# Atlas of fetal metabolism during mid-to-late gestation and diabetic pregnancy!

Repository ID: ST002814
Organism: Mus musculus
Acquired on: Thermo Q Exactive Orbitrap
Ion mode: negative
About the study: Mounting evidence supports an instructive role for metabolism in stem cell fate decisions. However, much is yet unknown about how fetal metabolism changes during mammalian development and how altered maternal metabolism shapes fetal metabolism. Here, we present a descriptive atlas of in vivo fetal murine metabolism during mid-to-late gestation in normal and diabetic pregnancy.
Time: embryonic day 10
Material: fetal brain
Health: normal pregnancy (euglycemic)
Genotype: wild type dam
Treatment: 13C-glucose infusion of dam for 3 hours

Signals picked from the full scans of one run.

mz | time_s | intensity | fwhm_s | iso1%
165.0754 | 349 | 4.0e4 | 32 | -
326.9601 | 349 | 3.3e4 | 26 | -
194.9390 | 349 | 3.3e4 | 61 | -
290.0285 | 349 | 2.9e4 | 65 | -
185.0558 | 349 | 2.7e4 | 29 | -
166.0296 | 349 | 2.7e4 | 58 | -
784.1481 | 349 | 2.3e4 | 29 | -
204.9120 | 349 | 2.0e4 | 58 | -
114.0399 | 349 | 1.9e4 | 13 | -
138.9401 | 349 | 1.8e4 | 58 | -
421.1676 | 349 | 1.7e4 | 32 | -
342.0423 | 349 | 1.6e4 | 13 | -
491.9894 | 349 | 1.6e4 | 22 | -
280.9021 | 349 | 1.5e4 | 45 | -
209.0895 | 349 | 1.3e4 | 22 | -
125.0342 | 349 | 1.3e4 | 19 | -
80.0103 | 349 | 1.2e4 | 55 | -
299.9124 | 349 | 1.1e4 | 19 | -
182.8975 | 353 | 1.0e5 | 70 | -
298.9128 | 353 | 6.0e4 | 65 | -
134.9717 | 353 | 4.0e4 | 61 | -
184.9314 | 353 | 3.3e4 | 48 | -
94.9545 | 353 | 3.1e4 | 160 | -
171.0763 | 353 | 2.8e4 | 39 | -
215.0464 | 353 | 2.1e4 | 55 | -
152.0008 | 353 | 2.1e4 | 26 | -
355.0970 | 353 | 1.9e4 | 32 | -
312.0103 | 353 | 1.7e4 | 32 | -
114.0504 | 353 | 1.6e4 | 20 | -
175.0714 | 353 | 1.6e4 | 42 | -
297.9163 | 353 | 1.5e4 | 58 | -
320.8946 | 353 | 1.4e4 | 58 | -
114.0583 | 353 | 1.2e4 | 16 | -
316.0439 | 353 | 1.1e4 | 19 | -
105.0179 | 356 | 1.5e5 | 26 | -
179.0338 | 356 | 9.5e4 | 32 | 15
188.9382 | 356 | 4.8e4 | 61 | -
251.1005 | 356 | 4.1e4 | 23 | -
187.1075 | 356 | 3.9e4 | 26 | -
154.0471 | 356 | 3.5e4 | 29 | -
172.0454 | 356 | 2.6e4 | 23 | -
238.0300 | 356 | 2.6e4 | 19 | -
420.1435 | 356 | 2.5e4 | 29 | -
358.8794 | 356 | 2.2e4 | 35 | -
185.0289 | 356 | 1.8e4 | 29 | -
260.0124 | 356 | 1.7e4 | 16 | -
166.1116 | 356 | 1.6e4 | 26 | -
414.8747 | 356 | 1.4e4 | 29 | -
188.0232 | 356 | 1.4e4 | 16 | -
117.0648 | 356 | 1.2e4 | 13 | -
156.9537 | 356 | 1.1e4 | 26 | -
325.9839 | 356 | 1.1e4 | 13 | -
288.0206 | 359 | 9.9e4 | 29 | -
282.0837 | 359 | 5.0e4 | 26 | -
215.0915 | 359 | 4.7e4 | 38 | -
114.0874 | 359 | 3.2e4 | 16 | -
310.9013 | 359 | 2.7e4 | 32 | -
94.9913 | 359 | 2.4e4 | 13 | -
152.0200 | 359 | 1.9e4 | 29 | -
210.0429 | 359 | 1.9e4 | 29 | -
114.0588 | 359 | 1.9e4 | 16 | -
313.9303 | 359 | 1.5e4 | 23 | -
174.9608 | 359 | 1.4e4 | 45 | -
198.0374 | 359 | 1.4e4 | 35 | -
292.8908 | 359 | 1.3e4 | 19 | -
386.1811 | 359 | 1.3e4 | 55 | -
323.0098 | 359 | 1.3e4 | 16 | -
224.0918 | 359 | 1.0e4 | 29 | -
169.0856 | 359 | 9.4e3 | 32 | -
202.0475 | 362 | 1.6e5 | 23 | 9
128.0087 | 362 | 1.4e5 | 26 | -
391.1536 | 362 | 1.0e5 | 26 | 21
174.9535 | 362 | 6.9e4 | 52 | -
235.9527 | 362 | 6.5e4 | 55 | -
88.0390 | 362 | 5.4e4 | 29 | -
242.0402 | 362 | 4.9e4 | 19 | -
383.1217 | 362 | 4.6e4 | 16 | -
413.1352 | 362 | 3.7e4 | 19 | -
305.0107 | 362 | 3.4e4 | 23 | -
212.0222 | 362 | 2.7e4 | 23 | -
154.0244 | 362 | 2.3e4 | 29 | -
432.0078 | 362 | 1.8e4 | 13 | -
308.0122 | 362 | 1.7e4 | 16 | -
218.0214 | 362 | 1.5e4 | 26 | -
205.0816 | 362 | 1.4e4 | 26 | -
172.9811 | 362 | 1.3e4 | 29 | -
265.1471 | 362 | 1.1e4 | 45 | -
151.0598 | 366 | 1.4e5 | 26 | -
343.0624 | 366 | 7.4e4 | 45 | -
131.0448 | 366 | 5.0e4 | 26 | -
411.0887 | 366 | 4.6e4 | 48 | -
336.0594 | 366 | 4.4e4 | 23 | -
325.1430 | 366 | 3.2e4 | 35 | -
277.0856 | 366 | 3.2e4 | 23 | -
300.0387 | 366 | 2.3e4 | 81 | -
145.0604 | 366 | 2.1e4 | 32 | -
95.0045 | 366 | 1.8e4 | 29 | -
195.0500 | 366 | 1.2e4 | 36 | -
112.0389 | 366 | 1.1e4 | 52 | -
252.1082 | 369 | 1.5e5 | 23 | 10
229.0473 | 369 | 1.2e5 | 22 | -
173.9563 | 369 | 9.7e4 | 52 | -
348.0862 | 369 | 6.8e4 | 22 | -
270.0647 | 369 | 6.7e4 | 26 | -
135.0228 | 369 | 2.2e4 | 13 | -
167.0118 | 369 | 1.9e4 | 16 | -
174.0761 | 369 | 1.8e4 | 55 | -
170.0810 | 369 | 1.8e4 | 155 | -
362.0766 | 369 | 1.7e4 | 16 | -
94.9760 | 369 | 1.7e4 | 201 | -
162.0394 | 369 | 1.6e4 | 32 | -
154.0132 | 369 | 1.6e4 | 42 | -
244.1182 | 369 | 1.6e4 | 122 | -
155.9456 | 369 | 1.6e4 | 42 | -
141.0907 | 369 | 1.1e4 | 19 | -
245.1024 | 369 | 1.1e4 | 39 | -
172.9915 | 369 | 1.1e4 | 35 | -
158.0809 | 369 | 1.0e4 | 49 | -
139.0419 | 372 | 1.7e5 | 26 | -
132.0288 | 372 | 8.0e4 | 42 | -
341.1707 | 372 | 7.5e4 | 19 | -
120.0652 | 372 | 4.8e4 | 26 | -
155.0197 | 372 | 4.4e4 | 22 | -
94.9892 | 372 | 3.3e4 | 68 | -
363.1528 | 372 | 3.1e4 | 19 | -
140.0009 | 372 | 2.3e4 | 19 | -
159.0762 | 372 | 2.2e4 | 22 | -
141.0655 | 372 | 1.6e4 | 29 | -
218.0297 | 372 | 1.6e4 | 36 | -
114.0182 | 372 | 1.6e4 | 119 | -
369.0978 | 372 | 1.5e4 | 16 | -
283.0291 | 372 | 1.5e4 | 29 | -
201.0868 | 372 | 1.4e4 | 16 | -
241.0933 | 372 | 1.1e4 | 13 | -
77.9682 | 372 | 8.6e3 | 26 | -
141.0155 | 375 | 1.5e5 | 26 | -
327.1586 | 375 | 9.4e4 | 26 | 12
138.0385 | 375 | 7.7e4 | 26 | -
118.0495 | 375 | 7.1e4 | 45 | -
157.0129 | 375 | 6.3e4 | 29 | -
262.1290 | 375 | 6.2e4 | 23 | -
99.0437 | 375 | 6.2e4 | 26 | -
338.0030 | 375 | 5.9e4 | 19 | -
160.0965 | 375 | 4.2e4 | 23 | -
137.0351 | 375 | 3.8e4 | 23 | -
160.0235 | 375 | 3.1e4 | 55 | -
171.9989 | 375 | 3.1e4 | 26 | -
203.1027 | 375 | 3.1e4 | 23 | -
83.0124 | 375 | 3.0e4 | 29 | -
199.1077 | 375 | 2.4e4 | 19 | -
130.0132 | 375 | 2.4e4 | 33 | -
205.0704 | 375 | 2.4e4 | 32 | -
420.0253 | 375 | 2.1e4 | 23 | -
178.1075 | 375 | 2.0e4 | 16 | -
323.0975 | 375 | 1.6e4 | 22 | -
206.9877 | 375 | 1.6e4 | 16 | -
417.1507 | 375 | 1.6e4 | 13 | -
158.0164 | 375 | 1.4e4 | 22 | -
198.0758 | 375 | 1.2e4 | 16 | -
411.1407 | 375 | 1.2e4 | 16 | -
235.1205 | 375 | 1.1e4 | 42 | -
154.9460 | 379 | 1.2e5 | 55 | -
220.1181 | 379 | 1.1e5 | 23 | -
185.0055 | 379 | 9.7e4 | 26 | -
158.1173 | 379 | 7.8e4 | 23 | -
347.0574 | 379 | 6.2e4 | 16 | -
245.1135 | 379 | 4.6e4 | 29 | -
225.0370 | 379 | 4.5e4 | 19 | -
290.0678 | 379 | 4.2e4 | 26 | -
137.9852 | 379 | 4.2e4 | 42 | -
155.9924 | 379 | 3.8e4 | 29 | -
383.2024 | 379 | 3.4e4 | 16 | -
159.0398 | 379 | 3.4e4 | 23 | -
94.9913 | 379 | 2.9e4 | 23 | -
243.0267 | 379 | 2.5e4 | 19 | -
174.9911 | 379 | 2.2e4 | 26 | -
175.0237 | 379 | 2.1e4 | 36 | -
144.0288 | 379 | 2.0e4 | 46 | -
97.0257 | 379 | 2.0e4 | 23 | -
304.1007 | 379 | 2.0e4 | 19 | -
204.0868 | 379 | 2.0e4 | 23 | -
544.3070 | 379 | 1.8e4 | 13 | -
256.0854 | 379 | 1.7e4 | 23 | -
381.2228 | 379 | 1.6e4 | 13 | -
169.0491 | 379 | 1.5e4 | 26 | -
292.0156 | 379 | 1.5e4 | 35 | -
160.0601 | 379 | 1.4e4 | 39 | -
218.9931 | 379 | 1.3e4 | 23 | -
135.0493 | 379 | 1.2e4 | 16 | -
132.0652 | 379 | 1.2e4 | 13 | -
127.0499 | 379 | 1.1e4 | 55 | -
265.0298 | 379 | 1.0e4 | 13 | -
236.0767 | 382 | 1.1e5 | 23 | -
96.9760 | 382 | 9.3e4 | 244 | -
362.1018 | 382 | 8.6e4 | 20 | -
224.9983 | 382 | 5.3e4 | 26 | -
383.1131 | 382 | 4.1e4 | 16 | -
299.0725 | 382 | 3.6e4 | 20 | -
410.1770 | 382 | 2.9e4 | 13 | -
406.1818 | 382 | 2.8e4 | 13 | -
211.0384 | 382 | 1.9e4 | 23 | -
206.1021 | 382 | 1.9e4 | 19 | -
94.9823 | 382 | 1.7e4 | 36 | -
166.0605 | 382 | 1.6e4 | 29 | -
200.9793 | 382 | 1.4e4 | 16 | -
240.9636 | 382 | 1.2e4 | 13 | -
224.0555 | 382 | 1.1e4 | 16 | -
103.0022 | 385 | 1.4e5 | 30 | -
111.0185 | 385 | 1.2e5 | 26 | -
182.9355 | 385 | 1.0e5 | 13 | -
182.9874 | 385 | 8.5e4 | 43 | -
115.0022 | 385 | 7.6e4 | 23 | -
190.0133 | 385 | 6.8e4 | 23 | -
184.9667 | 385 | 5.5e4 | 32 | -
135.0696 | 385 | 4.7e4 | 36 | -
327.0559 | 385 | 3.1e4 | 26 | -
195.0738 | 385 | 2.7e4 | 20 | -
246.9804 | 385 | 2.5e4 | 26 | -
191.0551 | 385 | 1.4e4 | 23 | -
218.0661 | 385 | 1.3e4 | 13 | -
207.0497 | 385 | 1.2e4 | 32 | -
372.1138 | 388 | 1.2e5 | 20 | -
334.9906 | 388 | 1.1e5 | 36 | -
156.9418 | 388 | 4.5e4 | 61 | -
386.9716 | 388 | 3.7e4 | 16 | -
336.9884 | 388 | 3.5e4 | 20 | -
94.9694 | 388 | 3.4e4 | 65 | -
333.9944 | 388 | 3.2e4 | 29 | -
309.9935 | 388 | 3.1e4 | 13 | -
140.9641 | 388 | 2.4e4 | 58 | -
74.9924 | 388 | 2.0e4 | 132 | -
328.9242 | 388 | 1.9e4 | 65 | -
310.9912 | 388 | 1.7e4 | 13 | -
315.9836 | 388 | 1.4e4 | 13 | -
268.0706 | 388 | 1.1e4 | 13 | -
197.0210 | 392 | 1.7e5 | 20 | -
211.0002 | 392 | 1.6e5 | 20 | -
316.9800 | 392 | 6.3e4 | 26 | -
134.9878 | 392 | 4.8e4 | 29 | -
135.0463 | 392 | 4.8e4 | 33 | -
303.0575 | 392 | 4.1e4 | 13 | -
178.0710 | 392 | 3.4e4 | 30 | -
135.0715 | 392 | 3.4e4 | 30 | -
184.9892 | 392 | 2.4e4 | 42 | -
134.9596 | 392 | 2.4e4 | 100 | -
135.0071 | 392 | 1.9e4 | 20 | -
222.9141 | 392 | 1.5e4 | 13 | -
318.0007 | 395 | 7.8e4 | 17 | -
316.0029 | 395 | 7.1e4 | 14 | -
134.9864 | 395 | 4.9e4 | 42 | -
140.9179 | 395 | 4.4e4 | 17 | -
142.9158 | 395 | 4.1e4 | 20 | -
135.0231 | 395 | 3.9e4 | 36 | -
272.9432 | 395 | 3.2e4 | 14 | -
196.0734 | 398 | 8.6e4 | 17 | -
205.0366 | 398 | 7.8e4 | 20 | -
330.8605 | 398 | 6.7e4 | 23 | -
332.8584 | 398 | 6.3e4 | 16 | -
411.0810 | 398 | 6.2e4 | 20 | -
192.9873 | 398 | 5.7e4 | 13 | -
406.1280 | 398 | 5.6e4 | 20 | -
255.8809 | 398 | 4.1e4 | 20 | -
253.8831 | 398 | 4.1e4 | 16 | -
256.8783 | 398 | 2.8e4 | 26 | -
110.9743 | 398 | 2.0e4 | 20 | -
127.0247 | 402 | 1.6e5 | 20 | -
160.8406 | 402 | 1.4e5 | 42 | -
239.0028 | 402 | 1.0e5 | 33 | -
262.9952 | 402 | 4.9e4 | 23 | -
260.9974 | 402 | 4.8e4 | 23 | -
378.0967 | 402 | 3.0e4 | 16 | -
176.9034 | 402 | 2.8e4 | 13 | -
238.0064 | 402 | 2.6e4 | 42 | -
229.0709 | 402 | 2.3e4 | 39 | -
322.0731 | 402 | 1.9e4 | 13 | -
311.9113 | 405 | 1.8e5 | 16 | -
223.0676 | 405 | 1.6e5 | 20 | -
152.8823 | 405 | 1.5e5 | 20 | -
150.8852 | 405 | 1.4e5 | 20 | -
273.1007 | 405 | 1.3e5 | 20 | -
285.0448 | 405 | 1.3e5 | 16 | -
276.9310 | 405 | 1.3e5 | 16 | -
181.0707 | 405 | 1.3e5 | 26 | -
258.9203 | 405 | 1.3e5 | 20 | -
336.8976 | 405 | 1.2e5 | 20 | 21
96.9575 | 405 | 1.2e5 | 16 | -
96.9207 | 405 | 1.2e5 | 20 | -
364.8882 | 405 | 1.1e5 | 26 | 15
144.8683 | 405 | 1.0e5 | 13 | -
347.1022 | 405 | 9.6e4 | 20 | -
406.9013 | 405 | 9.1e4 | 20 | -
363.9706 | 405 | 8.7e4 | 20 | -
146.8653 | 405 | 8.5e4 | 13 | -
320.0913 | 405 | 8.5e4 | 16 | -
289.9080 | 405 | 8.3e4 | 26 | -
138.8740 | 405 | 8.2e4 | 16 | -
136.8761 | 405 | 8.0e4 | 16 | -
390.8848 | 405 | 7.3e4 | 16 | -
210.8411 | 405 | 5.9e4 | 20 | -
268.8004 | 405 | 5.6e4 | 20 | -
225.0645 | 405 | 5.6e4 | 16 | -
154.8794 | 405 | 5.5e4 | 20 | -
96.9807 | 405 | 5.4e4 | 20 | -
165.8360 | 405 | 5.4e4 | 16 | -
282.1187 | 405 | 5.2e4 | 36 | -
163.8389 | 405 | 5.0e4 | 16 | -
208.8444 | 405 | 5.0e4 | 16 | -
233.9234 | 405 | 4.9e4 | 26 | -
208.9233 | 405 | 4.8e4 | 26 | -
315.9037 | 405 | 4.7e4 | 20 | -
98.9542 | 405 | 4.6e4 | 16 | -
320.0761 | 405 | 4.5e4 | 23 | -
254.9379 | 405 | 4.4e4 | 13 | -
208.9018 | 405 | 4.4e4 | 26 | -
242.1027 | 405 | 4.3e4 | 29 | -
134.8636 | 405 | 4.3e4 | 46 | -
421.9290 | 405 | 4.2e4 | 16 | -
257.9240 | 405 | 4.1e4 | 16 | -
110.9246 | 405 | 4.0e4 | 16 | -
96.9550 | 405 | 3.9e4 | 23 | -
358.1246 | 405 | 3.9e4 | 16 | -
346.8901 | 405 | 3.8e4 | 13 | -
139.0135 | 405 | 3.6e4 | 36 | -
365.9670 | 405 | 3.3e4 | 20 | -
270.7975 | 405 | 3.2e4 | 16 | -
319.9890 | 405 | 3.1e4 | 13 | -
392.8818 | 405 | 3.0e4 | 16 | -
457.1440 | 405 | 3.0e4 | 23 | -
234.9208 | 405 | 2.9e4 | 26 | -
275.9345 | 405 | 2.8e4 | 20 | -
128.8993 | 405 | 2.8e4 | 20 | -
259.9202 | 405 | 2.6e4 | 16 | -
419.9320 | 405 | 2.6e4 | 13 | -
335.9013 | 405 | 2.6e4 | 20 | -
363.0217 | 405 | 2.5e4 | 13 | -
136.8617 | 405 | 2.4e4 | 36 | -
131.9554 | 405 | 2.4e4 | 13 | -
117.0291 | 405 | 2.3e4 | 13 | -
440.8710 | 405 | 2.3e4 | 16 | -
515.1021 | 405 | 2.2e4 | 20 | -
167.8356 | 405 | 2.1e4 | 26 | -
199.0599 | 405 | 2.0e4 | 59 | -
233.1022 | 405 | 1.6e4 | 103 | -
139.9831 | 408 | 1.6e5 | 19 | -
96.9934 | 408 | 1.6e5 | 20 | -
212.9274 | 408 | 1.6e5 | 23 | -
306.0121 | 408 | 1.6e5 | 23 | -
97.9716 | 408 | 1.5e5 | 23 | -
96.9785 | 408 | 1.4e5 | 26 | -
196.0638 | 408 | 1.2e5 | 26 | -
252.9408 | 408 | 9.5e4 | 16 | -
98.9725 | 408 | 9.3e4 | 23 | -
96.9716 | 408 | 9.1e4 | 26 | -
218.9398 | 408 | 8.8e4 | 20 | -
181.0277 | 408 | 8.5e4 | 26 | -
361.9736 | 408 | 7.7e4 | 20 | -
132.8664 | 408 | 7.6e4 | 49 | -
326.0639 | 408 | 6.8e4 | 16 | -
268.9009 | 408 | 6.8e4 | 33 | -
96.9438 | 408 | 6.7e4 | 33 | -
418.1112 | 408 | 6.6e4 | 23 | -
108.9005 | 408 | 6.5e4 | 20 | -
98.9912 | 408 | 6.1e4 | 20 | -
220.9368 | 408 | 6.1e4 | 20 | -
110.8975 | 408 | 5.9e4 | 20 | -
417.1786 | 408 | 5.6e4 | 32 | -
98.9759 | 408 | 5.5e4 | 26 | -
348.0862 | 408 | 5.2e4 | 20 | -
244.0223 | 408 | 5.2e4 | 29 | -
205.0742 | 408 | 5.0e4 | 16 | -
275.0974 | 408 | 4.6e4 | 23 | -
290.0874 | 408 | 4.5e4 | 19 | -
247.0495 | 408 | 4.1e4 | 23 | -
290.9053 | 408 | 4.1e4 | 26 | -
126.9021 | 408 | 3.9e4 | 23 | -
177.0393 | 408 | 3.8e4 | 42 | -
98.9687 | 408 | 3.6e4 | 13 | -
190.0348 | 408 | 3.6e4 | 23 | -
96.9633 | 408 | 3.5e4 | 16 | -
234.9302 | 408 | 3.2e4 | 16 | -
96.9616 | 408 | 3.2e4 | 19 | -
308.0089 | 408 | 3.1e4 | 20 | -
96.9725 | 408 | 3.0e4 | 19 | -
420.1081 | 408 | 3.0e4 | 20 | -
216.0866 | 408 | 2.9e4 | 42 | -
212.8382 | 408 | 2.9e4 | 16 | -
169.8328 | 408 | 2.8e4 | 26 | -
112.9217 | 408 | 2.8e4 | 13 | -
203.0550 | 408 | 2.7e4 | 96 | -
572.0781 | 408 | 2.6e4 | 16 | -
328.1675 | 408 | 2.4e4 | 26 | -
246.0192 | 408 | 2.2e4 | 19 | -
329.1516 | 408 | 2.1e4 | 19 | -
281.1280 | 408 | 2.0e4 | 13 | -
171.8303 | 408 | 1.5e4 | 23 | -
176.0084 | 411 | 1.8e5 | 19 | -
96.9427 | 411 | 1.7e5 | 16 | -
193.0122 | 411 | 1.6e5 | 19 | -
133.0507 | 411 | 1.4e5 | 64 | -
308.0980 | 411 | 1.3e5 | 19 | -
